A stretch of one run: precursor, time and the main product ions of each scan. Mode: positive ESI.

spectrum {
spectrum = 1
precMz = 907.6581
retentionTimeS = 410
#mass	Int.
264.2683	80
366.3701	20
612.6129	140
629.5960	48
630.6205	225
647.6205	42
648.6174	22
792.6698	999
809.6628	229
809.6945	39
810.6804	286
810.7064	65
826.6609	20
827.6855	100
872.6114	46
872.6511	62
890.6422	567
907.6483	47
}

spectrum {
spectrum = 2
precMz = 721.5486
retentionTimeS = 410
#mass	Int.
577.5211	34
578.5226	289
579.5237	245
580.5306	999
606.5556	34
721.5491	816
}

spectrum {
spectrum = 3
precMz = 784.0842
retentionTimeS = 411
#mass	Int.
86.0985	21
124.9983	57
146.9830	50
184.0727	999
185.0788	28
186.0798	31
339.2927	35
431.1940	39
577.5221	36
578.5283	106
600.4979	99
600.5249	27
628.5457	34
724.4734	58
724.5027	101
725.5126	62
726.5416	31
756.5515	38
765.6241	28
766.6473	28
}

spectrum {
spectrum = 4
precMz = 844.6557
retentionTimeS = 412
#mass	Int.
184.0723	121
659.5963	22
703.5643	208
786.6006	999
}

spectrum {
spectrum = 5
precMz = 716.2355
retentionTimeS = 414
#mass	Int.
184.0761	33
294.2960	23
325.2692	81
325.2849	49
326.2785	283
327.2836	114
339.2974	121
340.2915	169
340.3094	28
341.2988	271
376.2559	29
376.2649	44
377.2647	59
378.2568	35
390.2685	27
390.2894	36
391.2852	140
438.4983	76
552.5095	21
557.5389	32
557.5755	32
573.5256	97
574.5344	32
575.5002	999
575.5499	47
577.5238	109
601.5321	170
609.2408	22
699.4670	48
699.5185	36
}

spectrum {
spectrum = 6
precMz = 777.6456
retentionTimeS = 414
#mass	Int.
184.0733	999
185.0762	49
361.2749	326
362.2771	348
387.2888	471
388.2939	563
389.2702	39
389.3048	116
390.2803	335
391.2813	176
416.2953	256
417.2973	262
485.2835	44
511.3061	50
591.5658	53
592.5713	353
635.5449	58
636.5419	950
719.5726	55
759.5603	99
}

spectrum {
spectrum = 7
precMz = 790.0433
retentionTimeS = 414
#mass	Int.
184.0735	200
185.0769	71
186.0782	53
605.5509	999
}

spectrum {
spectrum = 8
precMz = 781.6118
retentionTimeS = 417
#mass	Int.
262.2500	25
263.2547	20
264.2681	130
265.2699	82
583.5623	103
585.5775	21
600.5690	66
601.5737	376
619.5885	49
640.5392	35
763.6265	999
}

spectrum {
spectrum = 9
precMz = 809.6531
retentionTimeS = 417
#mass	Int.
184.0727	294
626.5154	12
750.5096	22
791.6348	12
809.6493	999
}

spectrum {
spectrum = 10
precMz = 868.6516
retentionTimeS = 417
#mass	Int.
184.0723	95
626.6341	21
683.5964	708
727.5709	50
810.5994	999
}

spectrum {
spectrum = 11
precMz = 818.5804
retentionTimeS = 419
#mass	Int.
184.0730	47
633.5827	999
677.5522	383
760.5872	245
818.5878	759
}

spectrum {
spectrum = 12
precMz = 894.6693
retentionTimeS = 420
#mass	Int.
184.0735	90
634.6321	26
650.6515	23
652.6489	40
709.6110	429
753.5801	22
814.7039	47
836.6166	999
}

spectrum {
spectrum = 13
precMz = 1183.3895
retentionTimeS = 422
#mass	Int.
190.0809	28
289.1513	115
402.2336	41
515.2653	24
588.3157	49
614.3353	65
713.3991	53
716.3804	30
781.4941	23
803.4089	47
831.0363	49
887.5727	58
902.4719	41
927.5289	25
937.1089	141
937.6113	57
993.6566	82
994.1545	80
1014.5530	57
1015.5482	24
1050.1866	108
1050.6970	71
1087.3348	80
1087.6738	121
1120.3582	389
1120.6956	575
1123.7262	101
1124.2360	63
1139.3688	66
1139.6997	65
1161.6289	23
1173.2604	125
1173.7721	93
1177.7153	124
1178.0442	128
1183.3859	999
}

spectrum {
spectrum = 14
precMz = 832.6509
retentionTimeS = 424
#mass	Int.
184.0729	150
649.5191	21
773.5173	28
774.6008	999
}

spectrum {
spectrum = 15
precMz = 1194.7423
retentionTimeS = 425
#mass	Int.
289.1536	63
402.2487	23
614.3254	34
713.4066	34
887.5759	22
902.4701	32
915.4774	23
927.5230	23
937.1128	67
937.6057	23
993.6415	32
993.6729	27
1050.1989	61
1050.6963	51
1087.3485	42
1087.6869	63
1120.3617	203
1120.7054	316
1123.7346	40
1139.3463	22
1139.6836	27
1139.7214	23
1161.6432	27
1173.2472	81
1173.3118	32
1173.7634	54
1177.7170	70
1178.0382	101
1183.3873	511
1183.7219	999
1184.0359	26
1184.0728	28
1189.0491	27
1189.3976	87
}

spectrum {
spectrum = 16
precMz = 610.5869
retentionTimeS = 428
#mass	Int.
59.0630	167
252.2682	33
264.2678	149
282.2783	22
311.2559	11
312.2595	23
313.2627	16
337.2769	10
338.2776	18
339.2828	17
534.5153	20
534.5322	15
552.5406	10
562.5479	19
562.5757	11
574.5563	104
575.4931	73
592.5672	424
593.5073	25
610.5875	999
}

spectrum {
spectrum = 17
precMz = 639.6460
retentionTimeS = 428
#mass	Int.
88.1133	319
264.2681	86
282.2753	13
312.3027	9
510.2926	36
534.5303	188
552.5298	63
552.5604	19
566.3582	38
621.6199	7
622.3785	13
622.4077	50
622.4348	50
639.6380	999
}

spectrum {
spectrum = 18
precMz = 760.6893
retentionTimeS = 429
#mass	Int.
86.0974	25
125.0001	66
184.0726	999
185.0756	382
742.6314	135
758.2075	69
}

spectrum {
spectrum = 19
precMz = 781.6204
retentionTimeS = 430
#mass	Int.
264.2701	5
389.3102	9
390.3092	33
391.3092	40
392.3036	25
598.5509	124
601.5723	6
639.5513	7
640.5637	21
722.5435	211
763.6327	7
781.6140	999
}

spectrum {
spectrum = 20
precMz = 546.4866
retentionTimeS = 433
#mass	Int.
338.3756	368
380.3922	125
528.4756	940
529.3711	22
529.3915	21
546.4865	999
}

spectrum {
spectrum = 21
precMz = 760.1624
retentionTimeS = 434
#mass	Int.
124.9997	23
184.0731	999
185.0762	54
}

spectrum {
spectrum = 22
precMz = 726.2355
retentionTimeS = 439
#mass	Int.
135.1171	25
335.2685	31
337.2764	223
339.2882	999
363.2885	66
364.2766	48
388.2621	550
390.2608	33
390.2891	42
392.3009	33
462.2792	82
462.3080	52
563.5494	35
585.5261	685
683.4929	22
708.5711	23
724.2587	40
}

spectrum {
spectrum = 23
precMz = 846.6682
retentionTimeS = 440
#mass	Int.
184.0733	109
661.6074	22
788.6162	999
846.6624	278
}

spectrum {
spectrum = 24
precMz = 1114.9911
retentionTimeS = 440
#mass	Int.
184.0724	52
788.6119	523
789.6190	999
1114.9966	245
}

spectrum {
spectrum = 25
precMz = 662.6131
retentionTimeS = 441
#mass	Int.
252.2705	45
262.2498	44
264.2686	244
282.2735	24
282.2838	37
614.5784	47
626.5865	328
644.4969	33
644.5981	999
662.6110	255
}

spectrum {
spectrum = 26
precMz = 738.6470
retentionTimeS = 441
#mass	Int.
252.2675	91
264.2684	999
282.2795	94
312.3249	43
546.5585	69
558.5610	500
560.5738	160
576.5711	263
736.2631	42
}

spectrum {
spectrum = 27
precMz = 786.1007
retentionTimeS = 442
#mass	Int.
124.9990	29
184.0735	999
185.0771	24
767.6476	59
768.6420	22
}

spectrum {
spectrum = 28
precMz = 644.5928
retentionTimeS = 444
#mass	Int.
250.2487	10
252.2660	53
262.2513	52
264.2680	209
264.2986	15
265.2472	10
280.2575	5
282.2798	26
326.3787	5
459.2744	29
614.5820	78
626.5434	8
626.5718	55
626.5883	141
626.6388	8
644.5990	999
}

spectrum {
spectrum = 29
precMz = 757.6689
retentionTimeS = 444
#mass	Int.
252.2689	21
264.2689	188
265.2723	139
547.5607	22
558.5584	26
559.5643	136
561.5765	25
576.5712	81
577.5748	442
595.5856	67
739.6274	999
}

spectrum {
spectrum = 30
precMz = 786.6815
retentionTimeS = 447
#mass	Int.
184.0730	135
250.2521	24
252.2678	29
264.2679	154
396.4552	61
576.5700	74
588.5711	381
590.5861	52
606.5816	436
624.5929	46
768.6345	999
}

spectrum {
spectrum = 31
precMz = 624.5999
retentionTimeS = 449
#mass	Int.
59.0630	89
250.2496	42
250.2684	15
252.2688	61
264.2673	191
278.2840	14
282.2827	31
326.2775	18
327.2573	23
353.2658	52
379.2854	41
547.4841	31
548.5479	62
576.5610	55
576.5986	23
588.5679	282
589.5117	44
606.5881	647
624.6077	999
}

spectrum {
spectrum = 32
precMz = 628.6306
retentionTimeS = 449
#mass	Int.
252.2678	88
262.2542	303
264.2698	999
280.2634	52
282.2801	170
598.5942	68
610.5963	281
}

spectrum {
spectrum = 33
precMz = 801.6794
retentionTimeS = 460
#mass	Int.
184.0739	36
252.2679	24
264.2691	122
265.2725	80
591.5908	74
602.5887	71
603.5907	369
605.6046	48
620.5986	80
621.6019	451
639.6137	57
783.6536	999
801.6683	437
}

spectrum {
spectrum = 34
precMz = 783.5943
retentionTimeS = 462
#mass	Int.
252.2688	52
253.2723	28
264.2698	338
265.2724	242
282.2792	26
356.3536	32
357.3572	27
590.5897	31
591.5893	157
602.5874	190
603.5907	999
604.6035	33
605.6057	184
620.6012	66
621.6011	375
642.5905	147
781.1487	26
}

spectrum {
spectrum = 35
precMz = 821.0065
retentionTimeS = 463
#mass	Int.
184.0738	461
185.0760	51
264.2670	66
265.2734	71
266.2697	26
266.2904	21
593.5956	74
602.5829	34
603.5729	60
603.6043	51
604.5909	65
604.6188	32
605.5891	81
605.6069	53
607.6260	52
621.6108	57
622.6024	68
622.6285	22
623.6074	218
635.5911	34
637.6264	27
641.6093	32
733.5779	30
733.6096	23
761.6212	39
762.5834	32
762.6078	47
784.6615	50
785.6578	999
795.6719	64
803.6189	23
803.6749	704
813.6637	44
813.6869	149
}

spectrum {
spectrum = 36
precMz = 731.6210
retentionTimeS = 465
#mass	Int.
265.2522	28
266.2554	23
294.3153	52
295.3186	48
307.2999	62
308.3020	74
339.2894	997
340.2933	999
392.2926	656
393.2963	642
462.2979	78
463.3012	95
467.3332	28
589.5539	55
590.5582	634
713.5662	100
729.2427	29
}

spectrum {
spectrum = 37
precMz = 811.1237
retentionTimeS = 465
#mass	Int.
184.0737	390
252.2614	28
253.2716	32
264.2693	259
265.2744	192
266.2751	121
282.2790	28
283.2926	22
590.5972	22
602.5833	109
602.6155	23
604.6177	31
618.5987	45
620.5967	89
626.5928	55
627.5808	209
628.5965	73
628.6213	27
629.6036	210
630.6158	946
631.6181	289
632.6200	52
632.6517	29
646.6237	36
647.5963	45
648.6259	999
649.6273	413
669.5744	23
670.5792	26
751.5178	39
751.5768	445
752.5779	153
782.6461	48
792.6553	70
792.6788	22
808.0759	25
}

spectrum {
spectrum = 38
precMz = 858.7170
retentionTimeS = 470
#mass	Int.
59.0634	17
184.0737	37
602.5869	19
620.5892	14
634.5989	7
659.5933	15
673.6113	125
767.6548	13
782.6019	10
782.6636	41
800.6490	43
800.6752	32
855.9706	6
858.7052	999
}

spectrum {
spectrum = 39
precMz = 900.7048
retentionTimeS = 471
#mass	Int.
184.0730	115
715.6531	40
794.6871	20
812.6879	25
813.6876	34
817.6558	58
842.6658	999
900.7010	877
}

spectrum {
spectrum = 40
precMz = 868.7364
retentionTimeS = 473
#mass	Int.
59.0636	30
264.2690	41
612.6088	36
630.6174	147
648.6246	25
792.6697	347
810.6813	101
865.9440	9
868.7322	999
}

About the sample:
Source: Mus musculus
This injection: time: 24 weeks of age; material: dorsal root ganglia; strain: C57BL/6; treatment: high-fat diet
Title: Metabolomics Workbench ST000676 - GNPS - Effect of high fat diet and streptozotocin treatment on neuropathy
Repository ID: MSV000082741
